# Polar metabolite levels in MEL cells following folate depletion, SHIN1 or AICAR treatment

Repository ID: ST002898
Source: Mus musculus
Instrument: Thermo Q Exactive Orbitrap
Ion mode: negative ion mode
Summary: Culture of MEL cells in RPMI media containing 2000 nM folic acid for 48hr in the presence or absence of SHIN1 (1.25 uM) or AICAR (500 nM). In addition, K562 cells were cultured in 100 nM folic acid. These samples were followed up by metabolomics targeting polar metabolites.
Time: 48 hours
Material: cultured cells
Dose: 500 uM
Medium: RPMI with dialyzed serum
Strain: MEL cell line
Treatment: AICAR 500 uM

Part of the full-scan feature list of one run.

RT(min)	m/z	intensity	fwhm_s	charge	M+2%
13.94	178.059	1.6e5	22	-	-
13.94	174.102	1.4e5	21	-	-
13.94	127.999	1.1e5	28	-	-
13.94	379.206	1.1e5	18	-	-
13.94	182.109	9.0e4	18	-	-
13.96	145.014	3.8e5	21	-	-
13.99	205.094	1.1e5	22	-	-
13.99	301.050	6.9e4	29	-	-
14.01	173.957	1.9e5	228	1	-
14.01	289.020	1.4e5	18	1	-
14.01	479.072	9.7e4	13	1	-
14.04	232.924	3.1e5	222	-	-
14.09	317.015	2.6e5	27	1	-
14.09	235.953	2.4e5	114	-	-
14.09	96.977	1.6e5	15	-	-
14.09	314.999	1.2e5	19	-	-
14.09	301.020	1.0e5	37	1	-
14.16	272.041	1.0e5	18	-	-
14.18	96.977	1.5e5	15	-	-
14.21	95.980	2.3e5	15	-	-
14.21	315.047	1.7e5	13	1	-
14.21	270.025	7.9e4	16	-	-
14.23	273.025	2.5e5	16	1	-
14.23	259.009	2.0e5	15	1	-
14.23	336.057	7.7e4	16	-	-
14.26	89.024	3.4e5	37	1	-
14.26	117.019	2.4e5	66	-	-
14.28	329.015	1.1e5	45	1	-
14.33	347.025	3.5e5	18	1	4
14.41	505.978	7.1e4	10	-	-
14.43	227.019	8.3e4	42	-	-
14.43	255.014	6.9e4	56	-	-
14.46	96.977	1.4e5	24	-	-
14.53	319.030	2.4e5	13	1	-
14.56	271.009	4.1e5	21	1	-
14.56	345.010	1.6e5	45	-	-
14.68	116.928	4.5e5	55	-	-
14.68	273.883	1.1e5	45	-	-
14.68	333.010	9.2e4	22	1	-
14.71	258.921	1.1e5	273	-	-
14.71	276.931	7.2e4	221	-	-
14.78	99.009	2.5e5	6	-	-
14.78	207.014	7.0e4	19	-	-
14.86	89.024	2.8e5	30	-	-
14.86	94.993	2.5e5	147	-	-
14.86	112.937	8.8e4	18	-	-
14.98	100.986	2.9e5	7	-	-
15.03	75.009	4.0e5	84	-	-
15.03	94.993	2.4e5	18	-	-
15.03	336.898	8.0e4	258	-	-
15.03	298.913	6.9e4	181	-	-
15.10	100.986	3.1e5	7	-	-
15.18	76.970	2.4e5	15	-	-
15.20	209.009	7.9e4	112	1	-
15.28	272.883	5.7e5	34	-	-
15.28	192.911	9.5e4	33	-	-
15.33	211.025	1.0e5	60	-	-
15.35	238.892	1.0e5	22	-	-
15.38	195.906	2.9e5	34	1	-
15.38	350.860	1.2e5	40	1	-
15.40	89.024	2.7e5	37	-	-
15.40	96.977	1.3e5	9	-	-
15.40	170.997	6.9e4	157	-	-
15.43	76.970	2.8e5	39	-	-
15.53	100.986	3.2e5	13	-	-
15.55	318.858	1.2e5	18	-	-
15.60	116.983	1.3e5	21	-	-
15.65	406.902	1.5e5	178	-	-
15.65	96.977	1.2e5	18	-	-
15.70	94.993	2.8e5	15	-	-
15.70	117.019	2.0e5	46	-	-
15.75	100.986	3.6e5	9	-	-
15.75	128.035	3.3e5	7	-	-
15.75	99.009	2.3e5	40	-	-
15.83	96.977	1.3e5	12	-	-
15.85	128.035	3.2e5	12	-	-
15.85	95.980	2.1e5	25	-	-
16.03	89.024	2.9e5	24	-	-
16.05	94.993	2.9e5	6	-	-
16.05	328.925	1.4e5	185	1	-
16.23	239.019	4.1e5	58	1	2
16.23	241.035	3.4e5	64	1	-
16.23	95.980	1.8e5	18	-	-
16.23	96.977	1.4e5	24	-	-
16.25	99.009	2.2e5	15	-	-
16.35	89.024	2.5e5	7	-	-
16.45	94.993	3.1e5	7	-	-
16.53	128.035	3.1e5	43	-	-
16.55	314.886	7.5e4	193	-	-
16.58	89.024	2.4e5	10	-	-
16.58	250.947	1.2e5	194	-	-
16.60	75.009	3.4e5	40	-	-
16.60	99.009	2.2e5	18	-	-
16.65	100.985	4.6e5	39	-	-
16.67	94.993	3.4e5	18	-	-
16.67	89.024	2.4e5	10	-	-
16.67	313.931	2.4e5	215	-	-
16.70	95.980	1.9e5	15	-	-
16.70	96.977	1.3e5	10	-	-
16.85	94.993	3.7e5	6	-	-
16.87	96.977	1.2e5	9	-	-
17.00	94.993	3.7e5	8	-	-
17.00	96.977	1.1e5	8	-	-
17.02	75.009	3.2e5	11	-	-
17.15	116.928	1.5e5	31	-	-
17.17	95.980	1.8e5	12	-	-
17.17	96.977	1.3e5	64	-	-
17.17	145.014	1.2e5	60	-	-
17.17	154.960	7.6e4	208	-	-
17.17	254.919	7.2e4	157	-	-
17.20	128.035	2.6e5	6	-	-
17.25	172.970	1.7e5	221	-	-
17.25	90.971	1.3e5	40	-	-
17.25	74.994	7.5e4	52	-	-
17.30	128.035	2.9e5	8	-	-
17.30	122.967	1.4e5	55	-	-
17.33	144.975	1.4e5	38	-	-
17.42	146.966	3.5e5	16	-	-
17.55	75.009	3.5e5	52	-	-
17.55	128.035	3.1e5	28	-	-
17.55	89.024	2.7e5	71	-	-
17.55	99.009	2.3e5	45	-	-
17.55	101.981	1.1e5	42	-	-
17.57	117.019	1.9e5	115	-	-
17.57	180.958	1.4e5	40	-	-
17.57	156.943	1.2e5	28	-	-
17.60	134.985	1.1e5	20	-	-
17.65	99.008	2.4e5	11	-	-
17.65	188.929	1.2e5	17	-	-
17.65	122.962	1.0e5	7	-	-
17.67	140.965	1.5e5	42	-	-
17.67	246.929	1.3e5	20	-	-
17.69	82.974	1.7e5	24	-	-
17.69	951.192	1.1e5	6	-	-
17.72	266.928	2.5e5	26	-	-
17.72	356.884	1.4e5	10	-	-
17.72	438.865	1.3e5	30	-	-
17.72	286.922	9.8e4	16	-	-
17.72	515.830	8.5e4	19	-	-
17.72	540.818	7.3e4	7	-	-
17.74	162.951	2.8e5	23	-	-
17.74	386.880	2.0e5	21	-	-
17.74	966.014	1.4e5	19	-	-
17.74	439.862	1.3e5	17	-	-
17.74	291.894	1.0e5	30	-	-
17.77	122.962	2.1e5	9	-	-
17.77	719.097	2.1e5	20	-	-
17.79	944.023	3.2e5	16	-	-
17.79	188.930	3.2e5	20	-	-
17.79	792.744	2.5e5	13	-	-
17.79	767.750	2.1e5	14	-	-
17.79	789.741	2.1e5	14	-	-
17.79	931.026	1.6e5	11	-	-
17.79	336.889	1.5e5	10	-	-
17.79	417.861	1.5e5	7	-	-
17.79	895.703	1.4e5	13	3	-
17.79	478.857	1.2e5	27	-	-
17.79	332.900	1.1e5	17	-	-
17.81	802.739	5.9e5	17	-	-
17.81	296.907	5.4e5	21	-	-
17.81	228.919	4.0e5	16	-	-
17.81	162.954	2.8e5	26	-	-
17.81	102.990	2.4e5	36	-	-
17.81	931.192	1.9e5	14	-	-
17.81	384.875	1.8e5	21	-	-
17.81	333.898	1.7e5	21	-	-
17.81	180.926	1.2e5	26	-	-
17.81	351.889	1.2e5	14	-	-
17.81	344.877	1.1e5	27	-	-
17.81	705.773	1.1e5	11	-	-
17.81	655.290	1.0e5	10	-	-
17.81	82.086	9.8e4	11	-	-
17.81	352.893	9.5e4	24	-	-
17.84	877.710	1.1e6	17	-	-
17.84	484.849	1.1e6	20	-	-
17.84	613.299	8.1e5	14	1	-
17.84	686.278	7.2e5	13	2	-
17.84	950.689	5.8e5	11	-	-
17.84	580.312	5.7e5	16	-	-
17.84	864.721	5.5e5	16	-	-
17.84	772.247	4.9e5	13	2	-
17.84	838.059	4.9e5	17	-	-
17.84	895.371	4.4e5	13	-	-
17.84	648.119	3.4e5	9	-	-
17.84	134.973	3.0e5	21	-	-
17.84	389.877	3.0e5	20	-	-
17.84	82.975	2.9e5	30	-	-
17.84	527.329	2.7e5	11	2	-
17.84	334.879	2.6e5	16	-	-
17.84	378.886	2.6e5	18	-	-
17.84	303.909	2.5e5	14	-	-
17.84	760.754	2.3e5	16	-	-
17.84	372.893	2.1e5	26	-	-
17.84	692.784	2.0e5	20	-	-
17.84	91.637	1.9e5	18	-	-
17.84	100.989	1.8e5	33	-	-
17.84	898.208	1.8e5	13	2	-
17.84	732.428	1.7e5	16	3	-
17.84	356.903	1.4e5	23	-	-
17.84	145.979	1.1e5	23	-	-
